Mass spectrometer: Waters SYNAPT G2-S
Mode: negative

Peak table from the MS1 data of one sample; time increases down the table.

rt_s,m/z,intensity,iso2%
459,786.219,1.8e2,-
460,628.242,5.4e2,-
460,692.222,3.5e2,-
460,764.219,3.0e2,-
460,460.871,2.0e2,-
461,209.078,2.9e2,-
461,113.989,2.6e2,-
461,295.609,2.4e2,-
463,162.893,4.6e2,-
463,344.874,2.8e2,-
463,360.973,2.7e2,-
463,440.884,2.1e2,-
463,309.100,2.1e2,-
463,444.865,2.0e2,-
463,646.855,1.5e2,-
464,178.050,4.7e2,-
464,376.903,2.9e2,-
464,196.906,2.1e2,-
464,400.867,1.9e2,-
465,534.841,2.7e2,-
466,431.227,6.3e2,-
466,238.077,5.3e2,-
466,160.892,3.0e2,-
466,136.936,2.9e2,-
466,528.857,2.5e2,-
466,279.163,1.7e2,-
467,240.929,5.3e2,-
467,426.923,3.3e2,-
467,510.878,3.2e2,-
467,453.210,2.8e2,-
467,137.024,2.7e2,-
467,300.911,2.5e2,-
467,166.924,1.9e2,-
467,176.960,1.8e2,-
468,164.927,5.4e2,-
468,317.951,3.8e2,-
468,87.009,2.5e2,-
468,100.926,1.4e2,-
469,179.071,6.2e2,-
469,341.002,6.0e2,-
469,288.113,4.2e2,-
469,102.971,3.2e2,-
469,118.966,2.4e2,-
469,361.165,2.3e2,-
469,96.960,2.1e2,-
469,434.919,2.1e2,-
469,494.908,1.6e2,-
470,218.983,3.7e2,-
470,456.897,2.9e2,-
470,453.925,2.5e2,-
470,181.977,1.8e2,-
470,311.931,1.5e2,-
471,178.051,4.1e2,-
471,190.929,2.6e2,-
471,296.615,2.6e2,-
471,162.968,2.4e2,-
471,388.912,1.6e2,-
471,269.869,1.6e2,-
472,290.118,3.2e2,-
472,239.082,2.9e2,-
472,239.902,2.5e2,-
472,208.960,2.2e2,-
472,232.059,2.1e2,-
472,167.033,1.5e2,-
474,478.848,4.4e2,-
474,254.907,2.1e2,-
474,214.915,1.8e2,-
474,325.148,1.7e2,-
475,303.004,2.6e2,-
475,238.871,1.3e2,-
476,292.986,3.1e2,-
476,440.887,2.3e2,-
476,724.871,2.0e2,-
476,420.904,1.6e2,-
476,536.884,1.4e2,-
477,398.866,2.9e2,-
477,300.903,1.9e2,-
478,245.067,5.7e2,-
478,199.134,3.1e2,-
478,510.880,3.0e2,-
478,114.989,2.4e2,-
479,546.829,4.6e2,-
479,214.910,2.4e2,-
479,284.931,2.2e2,-
479,608.798,2.0e2,-
479,392.885,2.0e2,-
479,464.280,1.9e2,-
479,391.000,1.9e2,-
479,277.065,1.6e2,-
480,159.894,3.5e2,-
480,178.050,3.4e2,-
480,317.949,2.1e2,-
480,158.977,2.0e2,-
480,128.036,1.9e2,-
481,207.898,3.2e2,-
481,279.127,3.2e2,-
481,227.129,3.1e2,-
481,360.972,2.3e2,-
482,246.072,5.7e2,-
482,290.119,4.6e2,-
482,253.065,2.8e2,-
483,209.080,3.9e2,-
483,298.939,3.4e2,-
483,750.790,2.3e2,-
483,650.867,2.3e2,-
483,682.810,2.0e2,-
483,453.924,1.9e2,-
483,468.816,1.8e2,-
483,194.940,1.6e2,-
485,211.135,4.8e2,-
485,325.183,3.1e2,-
485,322.893,1.6e2,-
486,344.874,3.0e2,-
486,602.225,2.0e2,-
486,164.894,1.4e2,-
487,281.621,6.7e2,-
487,292.891,3.4e2,-
487,578.867,2.8e2,-
487,339.161,2.4e2,-
487,184.877,2.3e2,-
487,332.841,2.2e2,-
487,234.871,1.3e2,-
488,351.251,2.8e2,-
488,243.878,2.2e2,-
488,582.216,2.0e2,-
488,254.908,1.7e2,-
489,102.957,5.3e2,-
489,385.936,3.5e2,-
489,196.906,2.7e2,-
489,240.912,2.7e2,-
490,309.101,2.7e2,-
490,415.234,2.5e2,-
490,300.901,1.3e2,-
491,294.184,5.7e2,-
491,224.062,5.6e2,-
491,178.052,3.7e2,-
491,400.830,3.1e2,-
491,592.874,2.8e2,-
491,524.887,2.8e2,-
491,750.796,2.8e2,-
491,352.858,2.4e2,-
491,388.914,1.3e2,-
492,279.163,4.1e2,-
492,246.887,3.9e2,-
492,313.607,3.3e2,-
492,295.178,2.6e2,-
492,682.805,2.6e2,-
492,314.615,2.2e2,-
492,192.929,2.1e2,-
492,320.877,1.3e2,-
493,237.115,2.6e2,-
493,196.869,2.2e2,-
493,381.232,1.9e2,-
493,173.082,1.6e2,-
494,601.230,3.9e2,-
494,325.186,3.0e2,-
496,404.841,5.8e2,-
496,295.103,3.0e2,-
496,276.887,2.7e2,-
496,426.921,2.6e2,-
497,196.904,2.7e2,-
497,208.073,1.9e2,-
498,249.116,2.4e2,-
498,258.844,2.4e2,-
498,160.893,1.4e2,-
499,277.164,3.1e2,-
499,89.025,2.5e2,-
499,235.099,2.3e2,-
499,598.207,1.9e2,-
500,309.171,2.8e2,-
500,578.243,1.6e2,-
501,582.218,2.9e2,-
501,282.124,2.5e2,-
501,393.104,2.2e2,-
502,354.830,1.9e2,-
502,166.062,1.8e2,-
503,546.833,7.2e2,-
503,346.816,3.2e2,-
503,540.816,3.2e2,-
503,582.883,2.3e2,-
503,462.265,2.3e2,-
503,374.903,2.3e2,-
503,317.951,2.0e2,-
503,240.871,1.2e2,-
504,295.175,3.6e2,-
504,682.810,3.1e2,-
504,588.888,3.0e2,-
504,266.851,2.4e2,-
504,414.800,1.3e2,-
505,174.864,3.0e2,-
507,435.204,5.4e2,-
507,343.873,4.9e2,-
507,269.869,2.4e2,-
507,258.585,2.3e2,-
508,193.087,5.9e2,-
508,177.903,4.7e2,-
508,256.236,3.6e2,-
508,448.932,3.1e2,-
508,340.796,2.9e2,-
508,137.025,2.4e2,-
508,437.221,2.4e2,-
508,351.179,2.3e2,-
508,269.131,1.8e2,-
509,336.855,6.2e2,-
509,601.228,4.1e2,-
509,608.803,2.3e2,-
509,341.179,1.8e2,-
509,415.083,1.7e2,-
510,614.336,4.2e2,-
510,604.789,2.7e2,-
510,308.916,2.1e2,-
510,134.896,2.1e2,-
510,358.846,1.6e2,-
510,294.828,1.5e2,-
511,104.954,2.9e2,-
511,272.893,2.6e2,-
511,353.180,1.8e2,-
511,96.960,1.6e2,-
511,187.134,1.2e2,-
512,288.113,6.6e2,-
512,614.820,4.6e2,-
512,593.128,4.2e2,-
512,266.854,3.4e2,-
512,254.851,3.0e2,-
512,178.903,2.6e2,-
512,218.983,2.1e2,-
512,292.924,1.9e2,-
513,281.619,5.8e2,-
513,433.094,3.5e2,-
513,572.756,3.1e2,-
513,818.781,2.8e2,-
513,323.189,2.7e2,-
513,201.882,2.1e2,-
513,582.214,2.1e2,-
513,396.891,1.8e2,-
514,294.601,6.5e2,-
514,343.156,5.0e2,-
514,776.716,1.8e2,-
515,480.277,4.3e2,-
515,668.214,2.8e2,-
515,292.892,2.8e2,-
516,319.120,2.5e2,-
516,312.173,1.7e2,-
516,240.929,1.6e2,-
518,272.883,4.7e2,-
518,290.120,4.3e2,-
518,361.166,3.4e2,-
518,750.794,2.3e2,-
518,433.098,2.1e2,-
519,340.878,2.1e2,-
519,442.892,1.8e2,-
520,172.886,4.5e2,-
520,381.234,2.4e2,-
520,240.077,2.4e2,-
520,190.853,1.8e2,-
520,397.225,1.7e2,-
520,358.770,1.7e2,-
520,391.047,1.7e2,-
521,472.829,4.2e2,-
521,400.735,3.2e2,-
521,279.164,2.5e2,-
521,339.200,2.3e2,-
521,505.772,1.9e2,-
522,346.815,4.3e2,-
522,682.804,3.3e2,-
522,295.605,2.3e2,-
522,340.798,1.9e2,-
522,166.063,1.4e2,-
523,272.889,3.5e2,-
523,284.875,2.4e2,-
524,207.898,4.9e2,-
524,277.164,2.9e2,-
524,294.830,2.9e2,-
524,101.925,1.8e2,-
525,520.911,4.1e2,-
525,196.869,2.8e2,-
525,89.024,1.4e2,-
526,275.885,6.6e2,-
526,301.810,4.8e2,-
526,323.220,3.9e2,-
526,352.861,2.8e2,-
526,96.961,1.8e2,-
527,682.808,3.6e2,-
527,515.286,2.5e2,-
529,436.784,6.2e2,-
529,306.918,3.4e2,-
529,598.208,3.0e2,-
529,306.824,2.4e2,-
529,578.245,2.0e2,-
530,288.115,6.1e2,-
530,254.852,4.8e2,-
530,640.745,2.7e2,-
530,159.939,2.5e2,-
530,156.892,2.4e2,-
530,602.229,2.4e2,-
531,332.844,4.4e2,-
531,246.886,3.5e2,-
531,196.907,3.3e2,-
531,347.815,2.0e2,-
532,187.098,4.0e2,-
532,414.804,2.7e2,-
532,440.725,1.6e2,-
533,258.848,5.7e2,-
533,118.933,4.9e2,-
533,375.147,3.5e2,-
533,222.841,2.7e2,-
533,462.268,2.1e2,-
534,504.771,6.0e2,-
534,282.122,3.4e2,-
534,481.283,1.5e2,-
534,349.203,1.4e2,-
535,425.103,4.8e2,-
535,447.079,2.9e2,-
535,430.768,2.5e2,-
535,362.781,2.1e2,-
535,426.758,2.0e2,-
535,117.148,1.3e2,-
536,468.817,3.1e2,-
536,378.752,2.6e2,-
536,499.290,2.2e2,-
536,602.230,1.9e2,-
536,540.820,1.8e2,-
536,255.880,1.7e2,-
536,393.171,1.6e2,-
536,367.215,1.1e2,-
537,138.911,3.8e2,-
537,572.764,3.6e2,-
537,750.790,2.6e2,-
537,201.881,2.1e2,-
538,264.856,5.6e2,-
538,196.025,2.8e2,-
538,437.784,2.7e2,-
538,464.283,2.6e2,-
538,363.149,2.1e2,-
538,294.832,1.8e2,-
540,200.853,5.7e2,-
540,582.216,2.5e2,-
541,469.108,4.7e2,-
541,433.097,1.8e2,-
541,374.906,1.5e2,-
542,334.138,6.1e2,-
542,350.125,5.2e2,-
542,134.895,3.3e2,-
542,366.077,2.0e2,-
542,259.083,2.0e2,-
543,246.075,7.0e2,-
543,184.916,4.6e2,-
543,335.131,3.6e2,-
543,80.966,1.4e2,-
544,401.120,4.8e2,-
544,323.107,4.0e2,-
544,96.961,3.2e2,-
545,291.162,4.0e2,-
545,539.158,3.7e2,-
545,204.903,2.8e2,-
546,365.073,6.2e2,-
546,239.127,3.0e2,-
546,325.104,1.9e2,-
546,605.081,1.9e2,-
546,156.893,1.7e2,-
547,272.883,6.4e2,-
547,563.019,2.3e2,-
548,288.112,6.0e2,-
548,171.140,3.9e2,-
548,340.184,3.8e2,-
548,537.094,3.3e2,-
548,258.587,2.8e2,-
548,319.194,1.4e2,-
549,358.768,2.4e2,-
551,437.220,2.9e2,-
551,469.113,2.7e2,-
551,601.226,2.3e2,-
551,443.115,1.4e2,-
552,267.154,6.0e2,-
552,504.775,2.7e2,-
552,272.894,2.5e2,-
552,349.203,2.4e2,-
552,433.132,2.0e2,-
552,101.924,1.9e2,-
552,330.583,1.6e2,-
553,284.875,2.6e2,-
553,461.124,2.4e2,-
553,298.815,1.7e2,-
553,464.285,1.6e2,-
553,604.789,1.5e2,-
554,100.926,6.9e2,-
554,323.206,4.4e2,-
554,192.911,3.7e2,-
554,471.262,3.3e2,-
554,308.197,2.8e2,-
554,294.793,2.8e2,-
554,276.886,2.7e2,-
554,369.797,2.6e2,-
554,222.841,2.3e2,-
554,174.887,1.9e2,-
554,334.840,1.7e2,-
554,160.893,1.4e2,-
555,338.761,4.2e2,-
555,209.079,3.7e2,-
555,239.835,2.0e2,-
